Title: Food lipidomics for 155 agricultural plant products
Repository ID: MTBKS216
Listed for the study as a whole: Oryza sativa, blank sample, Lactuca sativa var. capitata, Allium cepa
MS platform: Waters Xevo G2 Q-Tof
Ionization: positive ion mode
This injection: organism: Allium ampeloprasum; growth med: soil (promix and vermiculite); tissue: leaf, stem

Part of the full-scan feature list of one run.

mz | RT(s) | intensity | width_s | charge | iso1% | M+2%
785.571 | 422 | 3.0e2 | 4 | - | - | -
637.648 | 423 | 7.1e2 | 3 | - | - | -
864.700 | 423 | 5.7e2 | 4 | - | - | -
712.662 | 423 | 3.4e2 | 6 | - | - | -
698.647 | 423 | 3.4e2 | 3 | - | - | -
129.101 | 423 | 2.9e2 | 4 | - | - | -
886.736 | 423 | 2.7e2 | 4 | - | - | -
809.693 | 423 | 6.6e2 | 4 | 1 | 67 | -
792.563 | 423 | 5.4e2 | 4 | - | - | -
751.707 | 423 | 4.6e2 | 5 | - | - | -
1447.925 | 423 | 4.4e2 | 2 | - | - | -
279.161 | 423 | 2.9e2 | 3 | - | - | -
597.605 | 423 | 2.7e2 | 5 | - | - | -
714.507 | 424 | 8.5e2 | 5 | - | - | -
769.643 | 424 | 8.3e2 | 4 | - | - | -
1471.922 | 424 | 7.8e2 | 9 | - | - | -
1473.954 | 424 | 4.7e2 | 2 | - | - | -
856.678 | 424 | 4.4e2 | 1 | - | - | -
1441.987 | 424 | 3.2e2 | 6 | - | - | -
581.477 | 424 | 3.0e2 | 5 | - | - | -
1011.824 | 424 | 1.4e3 | 4 | - | - | -
698.582 | 424 | 1.4e3 | 2 | 1 | 57 | -
552.433 | 424 | 5.4e2 | 4 | - | - | -
171.144 | 424 | 4.3e2 | 4 | - | - | -
1024.866 | 424 | 4.1e2 | 2 | - | - | -
892.543 | 424 | 3.8e2 | 4 | - | - | -
692.532 | 424 | 3.1e2 | 3 | - | - | -
695.462 | 424 | 3.0e2 | 5 | - | - | -
784.560 | 424 | 1.2e3 | 2 | - | - | -
1471.966 | 424 | 8.2e2 | 4 | - | - | -
941.651 | 424 | 7.9e2 | 6 | - | - | -
872.641 | 424 | 7.3e2 | 1 | - | - | -
596.593 | 424 | 7.2e2 | 6 | - | - | -
864.667 | 424 | 6.6e2 | 2 | - | - | -
575.505 | 424 | 3.5e2 | 3 | - | - | -
673.616 | 424 | 3.0e2 | 5 | - | - | -
580.467 | 424 | 2.8e2 | 4 | - | - | -
543.496 | 424 | 2.8e2 | 3 | - | - | -
691.496 | 424 | 2.7e2 | 5 | - | - | -
149.024 | 424 | 1.1e3 | 25 | - | - | -
553.433 | 424 | 5.9e2 | 2 | - | - | -
714.499 | 424 | 5.8e2 | 3 | - | - | -
593.576 | 424 | 5.4e2 | 3 | - | - | -
913.751 | 424 | 3.4e2 | 5 | - | - | -
468.513 | 424 | 3.2e2 | 3 | - | - | -
637.603 | 424 | 3.0e2 | 9 | - | - | -
759.568 | 425 | 8.4e2 | 12 | - | - | -
982.819 | 425 | 6.7e2 | 1 | - | - | -
599.506 | 425 | 4.7e2 | 3 | - | - | -
912.770 | 425 | 4.3e2 | 3 | - | - | -
781.566 | 425 | 3.2e2 | 6 | - | - | -
901.503 | 425 | 2.8e2 | 4 | - | - | -
893.533 | 425 | 1.4e3 | 7 | - | - | -
1450.947 | 425 | 1.1e3 | 5 | - | - | -
870.702 | 425 | 5.7e2 | 4 | 1 | 81 | -
898.707 | 425 | 4.6e2 | 11 | - | - | -
903.532 | 425 | 4.3e2 | 4 | - | - | -
167.038 | 425 | 3.3e2 | 11 | - | - | -
900.763 | 425 | 3.3e2 | 7 | - | - | -
792.570 | 425 | 3.2e2 | 6 | - | - | -
1424.978 | 425 | 2.9e2 | 6 | - | - | -
783.570 | 425 | 7.8e2 | 12 | - | - | -
1156.869 | 425 | 7.1e2 | 2 | - | - | -
874.581 | 425 | 3.4e2 | 5 | - | - | -
912.756 | 425 | 3.3e2 | 3 | - | - | -
909.525 | 425 | 2.9e2 | 4 | - | - | -
1472.919 | 426 | 2.7e2 | 6 | - | - | -
699.581 | 426 | 1.3e3 | 5 | - | - | -
795.629 | 426 | 9.0e2 | 5 | 1 | 46 | -
980.806 | 426 | 8.5e2 | 10 | 1 | 95 | -
607.601 | 426 | 8.0e2 | 7 | - | - | -
190.957 | 426 | 6.9e2 | 4 | - | - | -
1036.838 | 426 | 6.7e2 | 6 | - | - | -
397.301 | 426 | 5.7e2 | 5 | - | - | -
392.294 | 426 | 4.3e2 | 5 | - | - | -
899.717 | 426 | 3.7e2 | 6 | - | - | -
1448.962 | 426 | 3.4e2 | 3 | - | - | -
398.309 | 426 | 3.2e2 | 5 | - | - | -
814.657 | 427 | 9.4e2 | 5 | 1 | 30 | -
553.442 | 427 | 5.1e2 | 5 | - | - | -
569.420 | 427 | 4.5e2 | 4 | - | - | -
1441.013 | 427 | 4.2e2 | 8 | - | - | -
111.090 | 427 | 3.7e2 | 7 | - | - | -
259.241 | 427 | 2.7e2 | 4 | - | - | -
1470.994 | 428 | 7.7e2 | 6 | - | - | -
904.742 | 428 | 7.6e2 | 5 | - | - | -
543.491 | 428 | 7.0e2 | 7 | - | - | -
960.769 | 428 | 6.2e2 | 5 | 1 | 94 | -
397.310 | 428 | 6.2e2 | 7 | - | - | -
716.520 | 428 | 5.6e2 | 7 | - | - | -
279.156 | 428 | 2.9e2 | 6 | - | - | -
690.506 | 429 | 1.2e3 | 11 | - | - | -
911.648 | 429 | 1.2e3 | 4 | 1 | 31 | -
1006.808 | 429 | 9.9e2 | 6 | - | - | -
1010.857 | 429 | 8.2e2 | 10 | - | - | -
918.742 | 429 | 5.2e2 | 5 | - | - | -
892.542 | 429 | 4.5e2 | 5 | - | - | -
625.623 | 429 | 3.6e2 | 7 | - | - | -
983.821 | 429 | 3.6e2 | 3 | 1 | 66 | -
941.640 | 429 | 2.7e2 | 4 | - | - | -
